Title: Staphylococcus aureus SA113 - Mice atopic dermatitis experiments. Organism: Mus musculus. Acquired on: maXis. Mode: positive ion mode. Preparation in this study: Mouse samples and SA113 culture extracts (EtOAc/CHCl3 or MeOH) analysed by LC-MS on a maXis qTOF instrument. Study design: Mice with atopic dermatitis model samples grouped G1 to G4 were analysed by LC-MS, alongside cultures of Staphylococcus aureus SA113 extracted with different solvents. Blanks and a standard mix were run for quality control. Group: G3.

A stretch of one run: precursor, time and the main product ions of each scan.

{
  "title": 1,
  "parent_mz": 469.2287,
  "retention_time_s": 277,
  "MZ": [95.0475, 99.0434, 109.0972, 125.0933, 157.1009, 173.0898, 177.1275, 179.0708, 179.1006, 181.1114, 191.0678, 211.0961, 217.0854, 239.1105, 281.1427, 287.1974, 365.2770, 371.2386, 415.2419, 431.2471, 467.2277, 467.2950],
  "height": [23, 23, 26, 26, 24, 23, 27, 26, 25, 22, 30, 23, 29, 33, 26, 25, 23, 23, 31, 30, 100, 86]
}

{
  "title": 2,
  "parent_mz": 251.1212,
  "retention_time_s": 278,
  "MZ": [117.0886, 169.1250, 170.9993, 173.0892, 179.1454, 191.0635, 193.1588, 205.1531, 217.1580, 217.1846, 229.1056, 235.1765, 245.1037, 251.1232],
  "height": [7, 7, 5, 6, 7, 14, 12, 11, 8, 5, 7, 9, 4, 100]
}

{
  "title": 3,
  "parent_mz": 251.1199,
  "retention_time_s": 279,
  "MZ": [109.0867, 115.0747, 133.0998, 166.0887, 167.1100, 173.0238, 175.1069, 181.0536, 189.0984, 192.0662, 197.1072, 205.1587, 217.1947, 225.0789, 225.1417, 233.1329, 233.1912, 235.1294, 235.2072, 245.0293, 246.1028, 251.1239],
  "height": [5, 7, 5, 6, 4, 6, 8, 4, 7, 6, 7, 4, 5, 6, 5, 11, 7, 4, 5, 4, 4, 100]
}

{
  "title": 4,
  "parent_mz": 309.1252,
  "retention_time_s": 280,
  "MZ": [95.0822, 104.1107, 117.0904, 125.0163, 125.0942, 137.0929, 141.0870, 165.1325, 243.1343, 245.1506, 252.2431, 261.1552, 261.1818, 262.0763, 271.0844, 275.1707, 275.1988, 289.1708, 291.1216, 291.1872, 293.2076, 307.1884],
  "height": [34, 37, 26, 25, 65, 29, 29, 37, 25, 26, 35, 28, 27, 26, 45, 26, 76, 29, 30, 42, 100, 48]
}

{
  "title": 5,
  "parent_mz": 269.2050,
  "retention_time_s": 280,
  "MZ": [95.0848, 139.1113, 161.0816, 162.1445, 174.1360, 176.0906, 177.0919, 193.1666, 194.1166, 203.1883, 209.0927, 211.1291, 214.1054, 223.1342, 225.1055, 229.2175, 251.1680, 251.2002, 252.1230, 252.1991, 253.2159, 259.0726],
  "height": [29, 26, 28, 24, 34, 23, 42, 21, 40, 27, 35, 22, 46, 50, 28, 25, 52, 100, 29, 44, 24, 25]
}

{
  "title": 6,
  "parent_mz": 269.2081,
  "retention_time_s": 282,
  "MZ": [97.1008, 98.9921, 107.0856, 111.0796, 123.1155, 131.0924, 155.1110, 163.1126, 165.1277, 177.0941, 181.0969, 185.0924, 194.1678, 205.1140, 223.1715, 225.1120, 233.1239, 233.1922, 235.2031, 251.1976, 252.2043, 253.1884],
  "height": [24, 14, 35, 11, 15, 12, 17, 11, 21, 26, 22, 17, 17, 11, 14, 25, 14, 9, 15, 100, 13, 19]
}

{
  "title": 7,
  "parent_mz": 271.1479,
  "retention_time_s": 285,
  "MZ": [96.0902, 113.0585, 149.0604, 161.0579, 179.1048, 189.0943, 191.1019, 207.0202, 207.1052, 225.0906, 225.1145, 226.1109, 230.1694, 233.1587, 239.0701, 243.1212, 245.0731, 246.1410, 251.1973, 253.1494, 255.1111, 269.1487],
  "height": [23, 18, 21, 24, 45, 22, 22, 20, 44, 26, 94, 31, 15, 15, 17, 100, 20, 16, 24, 17, 18, 15]
}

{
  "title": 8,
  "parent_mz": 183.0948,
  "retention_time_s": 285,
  "MZ": [84.9561, 123.0439, 123.0785, 123.1192, 129.9672, 137.0988, 137.1341, 147.1142, 155.1074, 159.9710, 162.0311, 165.0922, 166.0867],
  "height": [16, 7, 4, 12, 6, 26, 22, 10, 8, 22, 16, 100, 20]
}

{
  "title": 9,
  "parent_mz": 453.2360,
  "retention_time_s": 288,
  "MZ": [123.0491, 133.0758, 135.0789, 197.0883, 209.1206, 211.0814, 221.1492, 225.1131, 228.1376, 239.1237, 239.1786, 245.0756, 245.1399, 247.1693, 267.1615, 269.1757, 333.1753, 351.2352, 358.2208, 391.2466, 451.2287, 451.2692],
  "height": [37, 43, 37, 37, 59, 42, 39, 56, 61, 48, 37, 54, 37, 55, 99, 37, 54, 39, 38, 44, 99, 100]
}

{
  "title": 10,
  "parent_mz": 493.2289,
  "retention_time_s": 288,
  "MZ": [125.0928, 126.0959, 136.0762, 193.0542, 197.1096, 207.1277, 223.1239, 227.1228, 245.1410, 249.1086, 250.1030, 273.0972, 273.1703, 295.1514, 303.1875, 305.1382, 415.2021, 415.2391, 457.2399, 473.2619, 474.2990, 491.2606],
  "height": [24, 20, 24, 20, 25, 28, 25, 24, 44, 100, 32, 21, 25, 20, 26, 51, 20, 25, 28, 32, 20, 27]
}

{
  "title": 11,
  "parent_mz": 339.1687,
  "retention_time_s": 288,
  "MZ": [137.0663, 141.0801, 163.1192, 187.1503, 189.1050, 205.1578, 214.1560, 221.1191, 223.0915, 245.1742, 255.1308, 278.1832, 284.2191, 287.2377, 289.1057, 293.1333, 305.1875, 321.1886, 323.2184, 337.1100, 337.1557, 337.1855],
  "height": [23, 27, 41, 20, 24, 22, 22, 22, 25, 31, 29, 28, 24, 23, 22, 100, 30, 22, 22, 37, 51, 36]
}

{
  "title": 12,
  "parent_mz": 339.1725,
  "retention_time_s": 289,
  "MZ": [135.0811, 155.0729, 169.0918, 179.1003, 181.0597, 184.1456, 191.0987, 192.0778, 201.1019, 227.1242, 227.1613, 265.1383, 267.1661, 279.1890, 287.0109, 293.1356, 294.1379, 303.1737, 334.1666, 337.1049, 337.1980, 339.1739],
  "height": [8, 6, 8, 11, 6, 7, 9, 7, 7, 6, 6, 6, 6, 7, 6, 31, 5, 8, 6, 9, 40, 100]
}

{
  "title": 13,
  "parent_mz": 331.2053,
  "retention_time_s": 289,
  "MZ": [93.0565, 107.0850, 113.0996, 125.0924, 141.0950, 143.1031, 149.0556, 158.0851, 167.0720, 167.1082, 171.1004, 172.0960, 189.1096, 190.1080, 217.1397, 269.1343, 277.1889, 295.1901, 313.1993, 314.1978, 314.2382, 315.2116],
  "height": [6, 7, 6, 10, 5, 14, 7, 6, 6, 7, 33, 7, 100, 6, 6, 6, 6, 8, 69, 7, 5, 5]
}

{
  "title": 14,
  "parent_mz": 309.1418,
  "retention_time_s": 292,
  "MZ": [99.0811, 127.0800, 137.0452, 137.0612, 154.0633, 156.0900, 157.0657, 162.0643, 163.0733, 163.1110, 169.0732, 180.0909, 199.1316, 207.0672, 229.0839, 235.0753, 259.1196, 261.1947, 275.1964, 289.1785, 292.1607, 293.2100],
  "height": [31, 39, 26, 50, 31, 29, 49, 100, 75, 56, 26, 26, 28, 29, 38, 83, 35, 29, 32, 63, 32, 72]
}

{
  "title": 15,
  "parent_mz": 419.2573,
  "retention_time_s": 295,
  "MZ": [93.0676, 95.0522, 109.0993, 175.1030, 184.1082, 203.1296, 209.1147, 213.1101, 217.1463, 221.0998, 227.1255, 252.9794, 255.1136, 257.1651, 259.1547, 273.1681, 291.1766, 341.1861, 355.2137, 357.1797, 399.2383, 401.2529],
  "height": [21, 12, 17, 11, 11, 21, 15, 25, 24, 14, 14, 11, 14, 12, 23, 48, 16, 12, 19, 13, 15, 100]
}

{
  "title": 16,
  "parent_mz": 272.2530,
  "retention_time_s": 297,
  "MZ": [113.0812, 113.1319, 131.0109, 135.1177, 161.1289, 167.1071, 201.0770, 224.2367, 225.2404, 236.2365, 254.1732, 254.2483, 255.1457, 255.2497, 256.2555, 272.2566],
  "height": [2, 2, 2, 3, 2, 2, 2, 4, 2, 7, 2, 100, 4, 21, 4, 11]
}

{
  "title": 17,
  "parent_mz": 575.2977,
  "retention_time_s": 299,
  "MZ": [143.1069, 171.0997, 213.1139, 227.1250, 245.1454, 272.2549, 350.2081, 369.1848, 383.2104, 387.1952, 388.2051, 401.2201, 402.2215, 413.2254, 415.2189, 417.2460, 539.3045, 541.3296, 557.2991, 558.3047, 559.3129, 573.2930],
  "height": [25, 28, 48, 100, 21, 18, 17, 34, 30, 75, 15, 56, 39, 22, 15, 20, 55, 30, 83, 19, 34, 33]
}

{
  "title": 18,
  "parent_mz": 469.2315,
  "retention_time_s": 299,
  "MZ": [99.0452, 111.0444, 121.0717, 133.1029, 151.1103, 191.0367, 191.1218, 225.1077, 239.1276, 245.1336, 245.1932, 260.2016, 263.2032, 267.1287, 281.1364, 451.2419, 451.2789, 452.3086, 453.2629, 466.2725, 467.2146, 467.2592],
  "height": [45, 51, 54, 44, 65, 55, 58, 100, 53, 46, 46, 45, 51, 83, 68, 53, 40, 57, 41, 48, 53, 95]
}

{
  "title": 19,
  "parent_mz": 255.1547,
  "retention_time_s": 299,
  "MZ": [81.0761, 93.0606, 97.0319, 97.0633, 107.0798, 111.1135, 119.0628, 121.1036, 127.1114, 135.1226, 163.1120, 168.0524, 181.0491, 181.1201, 209.1172, 211.1665, 224.2258, 227.1284, 228.1288, 236.2390, 237.1756, 237.2371],
  "height": [4, 3, 3, 4, 3, 3, 3, 6, 3, 4, 20, 3, 3, 8, 16, 3, 3, 100, 22, 4, 3, 6]
}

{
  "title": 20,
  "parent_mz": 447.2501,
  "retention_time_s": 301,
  "MZ": [111.0782, 125.0949, 157.0905, 171.0987, 175.0983, 189.1027, 203.1263, 213.1155, 217.1237, 217.1484, 227.1263, 231.1221, 232.1261, 245.0463, 245.1372, 259.1490, 260.1562, 273.1688, 311.1638, 429.2476, 430.2510, 445.2174],
  "height": [18, 22, 22, 29, 19, 13, 41, 43, 10, 12, 72, 38, 25, 13, 100, 48, 11, 78, 14, 90, 20, 10]
}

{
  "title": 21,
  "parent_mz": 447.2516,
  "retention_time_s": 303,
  "MZ": [91.0544, 97.1052, 155.1077, 171.1073, 175.1022, 189.1220, 201.1481, 203.1319, 213.1162, 227.1359, 231.1304, 245.1450, 246.1461, 257.1693, 259.1602, 273.1776, 383.2145, 412.3080, 429.1748, 429.2479, 430.2684, 431.2554],
  "height": [8, 10, 8, 22, 9, 16, 11, 20, 28, 100, 32, 19, 12, 8, 18, 13, 10, 8, 8, 70, 26, 9]
}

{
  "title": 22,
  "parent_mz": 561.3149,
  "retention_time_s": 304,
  "MZ": [171.1051, 189.1115, 213.1173, 227.1272, 231.1224, 245.1383, 355.2108, 369.2301, 373.2245, 374.2307, 385.2235, 387.2374, 401.2179, 402.2266, 415.2372, 525.3135, 526.3052, 527.3187, 543.3236, 543.3715, 544.3196, 559.2758],
  "height": [18, 17, 47, 100, 22, 35, 39, 26, 93, 30, 17, 59, 74, 19, 27, 33, 17, 13, 89, 15, 20, 17]
}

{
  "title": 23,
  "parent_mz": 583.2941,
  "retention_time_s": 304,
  "MZ": [99.0914, 157.0700, 183.0990, 196.1400, 203.1231, 237.1182, 249.1554, 289.1823, 321.1764, 353.1994, 373.2421, 395.2043, 409.2189, 423.1634, 423.2025, 424.1982, 487.2512, 509.3205, 549.3198, 580.3349, 581.2994, 581.3306],
  "height": [44, 51, 56, 57, 46, 46, 45, 68, 52, 50, 52, 68, 78, 45, 56, 45, 51, 46, 54, 72, 60, 100]
}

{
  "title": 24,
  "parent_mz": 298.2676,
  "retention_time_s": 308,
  "MZ": [81.0670, 91.0574, 96.0898, 107.0469, 141.0881, 151.1072, 159.1279, 167.1144, 185.1493, 189.1110, 215.2116, 235.1792, 239.1283, 245.2653, 251.2068, 257.2636, 263.1703, 269.1765, 279.2357, 280.2112, 280.2723, 281.2716],
  "height": [11, 15, 11, 11, 14, 12, 11, 14, 11, 16, 11, 17, 23, 12, 14, 11, 12, 11, 14, 19, 100, 21]
}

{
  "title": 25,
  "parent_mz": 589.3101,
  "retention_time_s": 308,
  "MZ": [153.0846, 171.1033, 189.1117, 213.1117, 227.0873, 227.1292, 228.1318, 245.1378, 365.1926, 379.2234, 383.2076, 384.2244, 397.2205, 401.2165, 402.2245, 415.2348, 416.2396, 553.3010, 554.3067, 571.3116, 572.3160, 587.3293],
  "height": [9, 42, 12, 28, 10, 100, 19, 16, 18, 10, 63, 21, 29, 98, 25, 59, 17, 55, 15, 67, 27, 17]
}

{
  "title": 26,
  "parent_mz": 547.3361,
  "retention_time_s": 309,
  "MZ": [143.1051, 171.1000, 189.1179, 207.0880, 217.1427, 227.1217, 228.1448, 229.1461, 233.1197, 245.1421, 293.2115, 341.1931, 359.2435, 360.2458, 369.2219, 387.2316, 388.2437, 511.3226, 529.3403, 530.2781, 545.2987, 545.3501],
  "height": [36, 38, 32, 32, 42, 60, 26, 23, 25, 71, 27, 23, 84, 47, 54, 86, 37, 57, 100, 24, 26, 25]
}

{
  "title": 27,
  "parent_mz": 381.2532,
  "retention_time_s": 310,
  "MZ": [121.0279, 137.0601, 157.0978, 157.1258, 177.0901, 181.0879, 183.1355, 189.1113, 196.0631, 225.1140, 235.0772, 253.1768, 259.1604, 281.1127, 322.2043, 346.2492, 357.0981, 365.2183, 378.7394, 379.1756, 379.2130, 379.2484],
  "height": [23, 34, 20, 27, 41, 27, 20, 26, 24, 27, 26, 27, 22, 19, 20, 21, 19, 45, 22, 23, 51, 100]
}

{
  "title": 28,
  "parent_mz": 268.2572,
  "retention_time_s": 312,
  "MZ": [107.0840, 109.1003, 114.0869, 146.9329, 169.0412, 175.1152, 205.1909, 206.1558, 209.0916, 222.2231, 227.0484, 238.2521, 239.0177, 248.2399, 249.1480, 250.2557, 251.2015, 251.2402, 266.0970],
  "height": [22, 29, 13, 11, 11, 19, 16, 15, 11, 10, 15, 100, 22, 14, 40, 55, 26, 35, 21]
}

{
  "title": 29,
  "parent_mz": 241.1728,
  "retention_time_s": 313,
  "MZ": [105.0701, 106.0716, 125.0548, 135.1171, 149.1327, 155.1123, 159.1248, 176.1646, 177.1263, 177.1744, 186.0807, 195.1367, 196.1436, 213.1499, 224.1377],
  "height": [22, 25, 17, 18, 18, 17, 15, 20, 20, 10, 22, 100, 35, 58, 19]
}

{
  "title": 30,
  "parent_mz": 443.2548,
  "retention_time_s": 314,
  "MZ": [83.0497, 97.1005, 107.0845, 125.0921, 135.0747, 154.0896, 171.1001, 189.1101, 196.1023, 207.1051, 217.1407, 227.1277, 228.1305, 243.0907, 245.1824, 249.1823, 291.1590, 303.2047, 315.1565, 396.1883, 441.2488, 441.2851],
  "height": [40, 62, 45, 40, 37, 31, 31, 79, 30, 59, 79, 100, 30, 31, 33, 30, 49, 36, 32, 33, 65, 57]
}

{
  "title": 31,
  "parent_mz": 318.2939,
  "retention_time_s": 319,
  "MZ": [95.0811, 107.0818, 111.0816, 123.0459, 147.0692, 153.0907, 189.1156, 199.1120, 209.1489, 247.0524, 254.0985, 256.2606, 258.1013, 263.2156, 265.2597, 271.2766, 282.2433, 282.2749, 283.2475, 283.2912, 300.2892, 301.2890],
  "height": [46, 37, 35, 17, 34, 20, 19, 30, 22, 28, 22, 42, 33, 22, 28, 30, 35, 100, 24, 21, 62, 22]
}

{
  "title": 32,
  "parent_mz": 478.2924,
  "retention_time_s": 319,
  "MZ": [107.0855, 149.0958, 171.1409, 217.1358, 220.0964, 227.1272, 228.1292, 245.1402, 246.1445, 251.1331, 255.1432, 263.1219, 273.1739, 291.1683, 301.0902, 308.1859, 397.2275, 415.2289, 443.2629, 444.2601, 444.2895, 461.2562],
  "height": [7, 8, 7, 15, 7, 53, 15, 26, 9, 7, 6, 8, 16, 8, 9, 6, 12, 7, 100, 9, 15, 14]
}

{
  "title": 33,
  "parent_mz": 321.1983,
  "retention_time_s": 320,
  "MZ": [101.0512, 107.0542, 139.0804, 142.0821, 145.1040, 165.0613, 176.0822, 179.1058, 188.0919, 189.1019, 202.0809, 203.1063, 227.0568, 227.1207, 237.1884, 245.0670, 259.1352, 259.1693, 261.1172, 283.2794, 301.3021, 319.2955],
  "height": [35, 32, 30, 31, 24, 23, 100, 36, 26, 35, 34, 26, 36, 28, 34, 32, 36, 38, 23, 34, 34, 42]
}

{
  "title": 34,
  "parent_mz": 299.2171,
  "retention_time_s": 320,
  "MZ": [83.0460, 93.0700, 97.0989, 99.0778, 109.1004, 137.0883, 155.0725, 217.0108, 233.2229, 240.2486, 243.0857, 257.2494, 261.1895, 263.1962, 265.2248, 270.2836, 280.1310, 281.2078, 282.1775, 282.2122, 282.2773, 297.1682],
  "height": [7, 5, 5, 5, 4, 4, 4, 6, 5, 5, 5, 11, 4, 17, 7, 5, 6, 100, 5, 20, 11, 5]
}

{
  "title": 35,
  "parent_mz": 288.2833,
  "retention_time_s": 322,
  "MZ": [79.0496, 95.0844, 119.0861, 181.0821, 195.0842, 197.1936, 223.1584, 240.2697, 241.2460, 241.2907, 252.2918, 262.1732, 268.2625, 269.1604, 270.1413, 270.2217, 270.2727, 271.2390, 271.2855],
  "height": [39, 43, 30, 49, 36, 37, 37, 31, 40, 42, 43, 16, 34, 31, 31, 43, 100, 10, 30]
}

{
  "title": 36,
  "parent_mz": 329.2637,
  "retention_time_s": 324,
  "MZ": [107.0857, 151.1463, 157.0996, 163.0409, 169.1278, 170.1249, 183.1339, 194.0872, 213.1580, 237.2242, 238.2122, 240.2681, 249.1828, 255.2451, 265.1759, 271.1638, 281.1779, 293.2148, 301.1653, 311.2463, 312.2575, 329.2658],
  "height": [21, 23, 18, 23, 27, 31, 21, 19, 25, 17, 20, 19, 22, 20, 30, 21, 29, 25, 20, 49, 21, 100]
}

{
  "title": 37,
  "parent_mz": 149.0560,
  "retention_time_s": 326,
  "MZ": [97.9871, 105.0325, 105.9491, 137.0703, 140.1602, 149.0589],
  "height": [1, 22, 1, 1, 2, 100]
}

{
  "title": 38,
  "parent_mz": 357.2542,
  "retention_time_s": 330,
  "MZ": [109.1016, 149.0619, 173.1128, 173.1310, 193.1105, 194.1303, 201.1533, 211.1295, 212.1397, 215.1206, 239.1671, 275.2044, 277.2149, 291.1994, 293.2114, 294.2185, 297.1315, 323.2612, 339.2504, 340.2497, 351.1642, 355.2535],
  "height": [20, 89, 34, 20, 22, 20, 36, 32, 25, 19, 39, 24, 22, 21, 100, 30, 21, 20, 46, 36, 27, 23]
}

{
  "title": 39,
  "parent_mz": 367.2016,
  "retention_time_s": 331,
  "MZ": [99.0760, 117.0678, 127.1173, 172.0748, 173.1213, 177.0849, 205.0851, 231.1436, 277.2216, 291.2014, 315.2284, 320.1306, 323.1804, 349.1657, 349.2318, 349.2624, 350.2416, 351.2173, 351.2719, 365.1898, 365.2293, 365.2677],
  "height": [25, 28, 34, 34, 35, 36, 32, 35, 45, 30, 26, 34, 34, 26, 38, 48, 38, 42, 35, 41, 100, 28]
}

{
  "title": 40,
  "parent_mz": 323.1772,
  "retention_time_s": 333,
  "MZ": [97.0953, 111.0793, 139.0321, 153.0225, 191.1058, 209.0350, 225.1411, 228.0602, 247.0869, 247.1404, 247.1710, 249.1609, 249.1837, 251.0856, 269.0659, 275.1963, 277.2178, 285.1790, 304.2012, 306.2462, 321.2373, 323.1799],
  "height": [7, 6, 5, 7, 4, 4, 3, 4, 4, 6, 4, 4, 8, 5, 5, 5, 10, 5, 4, 7, 21, 100]
}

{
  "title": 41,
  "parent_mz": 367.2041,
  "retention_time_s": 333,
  "MZ": [157.0852, 159.1129, 161.1287, 167.1049, 167.8150, 208.1467, 233.1160, 245.0688, 263.1986, 268.1836, 275.1914, 288.0254, 293.2050, 326.1841, 329.2378, 343.2675, 347.2721, 349.2808, 351.2242, 365.1412, 365.2076, 365.2297],
  "height": [60, 65, 41, 52, 35, 63, 56, 42, 50, 35, 36, 54, 43, 55, 44, 49, 38, 37, 37, 100, 58, 80]
}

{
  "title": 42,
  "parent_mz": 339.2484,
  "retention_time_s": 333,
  "MZ": [95.0501, 137.0647, 142.0876, 151.1164, 203.1870, 221.1208, 235.1848, 251.1551, 253.1769, 273.1859, 275.1653, 277.2025, 283.1598, 291.1491, 291.1915, 293.2144, 320.2634, 322.2393, 337.1047, 337.2218, 337.2541, 339.2509],
  "height": [8, 13, 8, 8, 9, 11, 10, 10, 10, 10, 8, 8, 8, 9, 9, 15, 8, 7, 100, 12, 12, 95]
}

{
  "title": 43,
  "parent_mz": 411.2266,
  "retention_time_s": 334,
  "MZ": [109.0932, 121.1006, 144.9588, 147.1176, 182.0629, 222.7813, 227.1232, 246.1523, 252.0122, 253.1381, 257.1793, 265.1395, 277.1846, 279.1973, 283.1858, 287.2004, 293.2152, 312.1784, 338.2327, 375.2887, 394.2460, 409.2332],
  "height": [62, 72, 51, 62, 59, 54, 52, 57, 53, 76, 56, 51, 54, 48, 53, 53, 56, 48, 63, 59, 74, 100]
}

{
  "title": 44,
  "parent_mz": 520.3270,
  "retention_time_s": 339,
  "MZ": [86.0986, 107.0874, 119.0838, 155.1126, 184.0728, 185.0729, 193.1600, 211.1277, 243.1169, 249.1073, 253.2139, 265.1393, 267.1565, 269.1930, 273.1707, 274.1714, 279.1935, 287.2076, 501.3137, 503.3411, 517.3017, 518.3190],
  "height": [3, 5, 3, 4, 100, 6, 3, 3, 3, 5, 3, 5, 4, 3, 12, 4, 4, 3, 3, 4, 7, 3]
}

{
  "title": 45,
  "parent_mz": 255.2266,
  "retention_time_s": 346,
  "MZ": [83.0827, 95.0836, 97.0633, 97.0951, 109.1005, 111.0825, 115.0771, 121.1001, 123.0920, 135.1137, 139.1116, 143.1075, 150.0963, 153.1249, 163.1401, 167.1452, 171.0946, 219.2101, 220.1803, 220.2185, 237.1830, 237.2220],
  "height": [20, 11, 9, 8, 12, 12, 12, 8, 7, 8, 14, 13, 8, 15, 12, 25, 10, 78, 8, 10, 29, 100]
}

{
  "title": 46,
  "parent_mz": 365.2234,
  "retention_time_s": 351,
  "MZ": [173.1351, 175.0914, 183.0697, 187.9254, 217.2576, 222.1421, 235.1753, 237.1400, 242.1817, 247.1642, 249.1764, 251.1215, 253.0867, 255.9495, 275.1812, 328.2913, 329.2542, 362.0280, 363.2130, 363.2517, 363.3441],
  "height": [80, 64, 61, 23, 21, 58, 55, 79, 53, 36, 90, 54, 28, 17, 74, 41, 46, 24, 97, 100, 71]
}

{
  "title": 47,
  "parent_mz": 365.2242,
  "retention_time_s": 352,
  "MZ": [91.0519, 106.0472, 110.1091, 113.1004, 121.0998, 151.1099, 183.0990, 188.1499, 209.0482, 216.7559, 223.0944, 238.1472, 251.1272, 263.1439, 265.1461, 267.2315, 275.1969, 301.2201, 329.2802, 349.2620, 363.1930, 363.2484],
  "height": [42, 35, 35, 24, 32, 33, 35, 31, 32, 39, 34, 24, 64, 33, 33, 31, 34, 28, 27, 25, 44, 100]
}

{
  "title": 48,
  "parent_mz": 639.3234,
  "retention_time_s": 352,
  "MZ": [163.1152, 165.1132, 219.1438, 235.1430, 245.1407, 245.1673, 267.2323, 325.2305, 325.2463, 331.1820, 337.1148, 337.2313, 338.1205, 339.2469, 397.2307, 399.2544, 451.3080, 452.2277, 584.3741, 615.9772, 637.3394, 639.3307],
  "height": [6, 7, 6, 8, 7, 6, 7, 7, 7, 8, 11, 12, 10, 6, 6, 7, 9, 7, 6, 6, 29, 100]
}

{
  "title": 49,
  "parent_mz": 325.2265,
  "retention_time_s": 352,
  "MZ": [109.0649, 135.1164, 163.1203, 165.1307, 167.1044, 171.1143, 205.0714, 227.1493, 251.0737, 253.0675, 265.1436, 271.2304, 277.2120, 279.1017, 279.2003, 280.2401, 285.2852, 307.1774, 307.2643, 309.2033, 323.1757, 323.2207],
  "height": [44, 42, 42, 26, 33, 59, 29, 27, 59, 39, 34, 31, 31, 36, 43, 27, 31, 38, 73, 30, 30, 100]
}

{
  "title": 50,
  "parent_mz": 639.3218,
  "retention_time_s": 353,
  "MZ": [121.0982, 135.0757, 143.1056, 171.1125, 209.1460, 213.1398, 225.1082, 239.1214, 335.2300, 337.1093, 337.2352, 339.2480, 361.2198, 365.2071, 367.1794, 423.2018, 451.2247, 465.2488, 581.0200, 603.3996, 636.4198, 637.3370],
  "height": [39, 30, 33, 31, 36, 47, 29, 86, 38, 57, 34, 32, 60, 32, 29, 45, 100, 65, 35, 54, 35, 91]
}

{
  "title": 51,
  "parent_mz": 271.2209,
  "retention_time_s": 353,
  "MZ": [95.0823, 109.1033, 127.0743, 129.0943, 134.1019, 136.1194, 151.1142, 172.1220, 195.1011, 217.1946, 224.2062, 225.0762, 225.1419, 227.1296, 235.2036, 251.0999, 253.1271, 253.1830, 254.2145, 261.1293, 269.2065, 271.2237],
  "height": [24, 17, 19, 20, 18, 17, 19, 23, 17, 20, 4, 17, 19, 17, 39, 17, 22, 19, 17, 12, 26, 100]
}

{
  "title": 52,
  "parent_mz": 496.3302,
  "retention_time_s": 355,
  "MZ": [104.1080, 125.0006, 184.0728, 185.0731, 258.1118, 295.1447, 313.2711, 314.2746, 419.2574, 478.3286, 479.3331, 481.3188, 493.2852, 493.3134, 494.2804],
  "height": [38, 3, 100, 5, 9, 3, 4, 3, 3, 5, 4, 3, 3, 4, 3]
}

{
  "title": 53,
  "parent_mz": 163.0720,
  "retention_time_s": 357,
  "MZ": [97.9036, 105.0331, 163.0745],
  "height": [4, 59, 100]
}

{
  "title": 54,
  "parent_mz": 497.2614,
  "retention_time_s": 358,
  "MZ": [104.1073, 127.0743, 168.0921, 171.1018, 184.0738, 195.1331, 215.1116, 219.0980, 225.1124, 227.1759, 231.1552, 246.1356, 295.1911, 299.2396, 308.1940, 323.2540, 339.1457, 373.1677, 377.2243, 453.2245, 479.3289, 495.2940],
  "height": [39, 9, 8, 19, 100, 12, 8, 8, 10, 8, 9, 9, 10, 8, 8, 12, 10, 9, 9, 8, 12, 56]
}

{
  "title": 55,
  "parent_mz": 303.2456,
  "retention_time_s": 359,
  "MZ": [81.0726, 85.0296, 91.0569, 99.0795, 109.1042, 121.1087, 137.1356, 171.1775, 175.1466, 193.1936, 203.1542, 203.1817, 204.1763, 211.2064, 212.2110, 221.1871, 239.1700, 239.2006, 240.2033, 267.2217, 287.1651, 301.1271],
  "height": [8, 9, 18, 11, 11, 12, 10, 8, 9, 12, 12, 25, 15, 37, 14, 100, 17, 73, 24, 10, 14, 9]
}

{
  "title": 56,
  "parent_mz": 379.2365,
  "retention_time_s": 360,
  "MZ": [83.0840, 93.0717, 98.1090, 103.0394, 155.0916, 161.1304, 163.1115, 177.1270, 181.1252, 183.1079, 184.0914, 193.1174, 224.1138, 231.1785, 234.1637, 264.1553, 312.0976, 334.2067, 357.1618, 367.2173, 377.1472, 377.2281],
  "height": [27, 27, 30, 27, 23, 21, 21, 24, 17, 26, 21, 22, 21, 28, 19, 27, 17, 23, 28, 21, 28, 100]
}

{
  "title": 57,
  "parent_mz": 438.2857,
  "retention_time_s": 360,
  "MZ": [99.0500, 109.0603, 122.0895, 139.0745, 171.1161, 175.1345, 177.1271, 184.1201, 241.1380, 249.0568, 251.1231, 266.2854, 267.2970, 276.1022, 279.1691, 284.2893, 364.2930, 381.1674, 396.2177, 405.2583, 421.2899, 423.3041],
  "height": [18, 19, 16, 21, 22, 19, 17, 23, 15, 17, 16, 100, 17, 20, 19, 48, 17, 17, 19, 16, 27, 18]
}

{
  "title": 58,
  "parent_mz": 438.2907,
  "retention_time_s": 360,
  "MZ": [111.0842, 121.0619, 137.1287, 143.1111, 163.1157, 169.1556, 177.0470, 187.1508, 225.0982, 233.1125, 237.1521, 238.1230, 239.0889, 243.1183, 266.2824, 267.2846, 282.1859, 299.2834, 310.3192, 395.2835, 423.3221, 436.2368],
  "height": [30, 25, 29, 26, 27, 22, 22, 21, 30, 22, 31, 27, 21, 29, 100, 39, 24, 25, 31, 24, 21, 36]
}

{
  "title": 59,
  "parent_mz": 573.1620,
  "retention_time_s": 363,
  "MZ": [111.0806, 155.1136, 183.0355, 187.1155, 192.1110, 197.0657, 202.1644, 227.1328, 263.2010, 281.2135, 293.2173, 294.2016, 359.1843, 366.1394, 386.2606, 425.2832, 441.2340, 515.2816, 555.3798, 571.3143, 571.3578, 573.1672],
  "height": [4, 4, 5, 4, 6, 5, 5, 4, 4, 6, 4, 6, 6, 4, 4, 4, 5, 4, 4, 11, 12, 100]
}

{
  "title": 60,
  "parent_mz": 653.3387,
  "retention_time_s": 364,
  "MZ": [97.0990, 109.1004, 171.0981, 227.1221, 228.1337, 245.1370, 277.1092, 277.1814, 283.1342, 305.1892, 309.2055, 337.0876, 365.1389, 366.1365, 367.1545, 379.2473, 437.2172, 465.2449, 466.2439, 651.3392, 651.3698, 651.4214],
  "height": [30, 27, 30, 36, 28, 32, 23, 31, 23, 23, 24, 24, 100, 40, 26, 23, 96, 91, 66, 45, 36, 24]
}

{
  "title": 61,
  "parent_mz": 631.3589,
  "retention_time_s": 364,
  "MZ": [153.1031, 171.1302, 172.1256, 189.1126, 227.1258, 228.1295, 245.1321, 307.2382, 339.2484, 365.1322, 397.2214, 415.2310, 416.2528, 443.2634, 444.2640, 513.2370, 567.3228, 585.3277, 613.3607, 614.3658, 629.3561, 629.4153],
  "height": [9, 9, 8, 30, 100, 16, 16, 9, 10, 27, 71, 71, 10, 60, 36, 9, 25, 14, 57, 46, 8, 12]
}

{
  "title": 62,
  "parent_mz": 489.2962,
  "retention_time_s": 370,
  "MZ": [81.0707, 111.0846, 125.0995, 135.0826, 165.0983, 171.1016, 189.1093, 190.1200, 199.1423, 217.1407, 227.1261, 272.3300, 273.1261, 273.1694, 274.1724, 275.1773, 397.2200, 409.2365, 443.2581, 471.2942, 472.3035, 487.2031],
  "height": [4, 3, 4, 5, 4, 7, 4, 3, 7, 19, 29, 3, 4, 100, 21, 6, 9, 4, 4, 40, 7, 4]
}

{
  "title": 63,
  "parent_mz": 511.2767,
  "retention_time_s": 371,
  "MZ": [95.0748, 107.0793, 109.0587, 173.0981, 184.0704, 209.1788, 217.1478, 224.1369, 230.0878, 233.1636, 239.0938, 239.1243, 253.2134, 282.2751, 292.2391, 295.1470, 329.2605, 367.2816, 379.1366, 382.1792, 493.3298, 509.2959],
  "height": [15, 13, 14, 15, 17, 15, 34, 14, 15, 12, 17, 100, 12, 16, 15, 77, 15, 21, 12, 14, 13, 20]
}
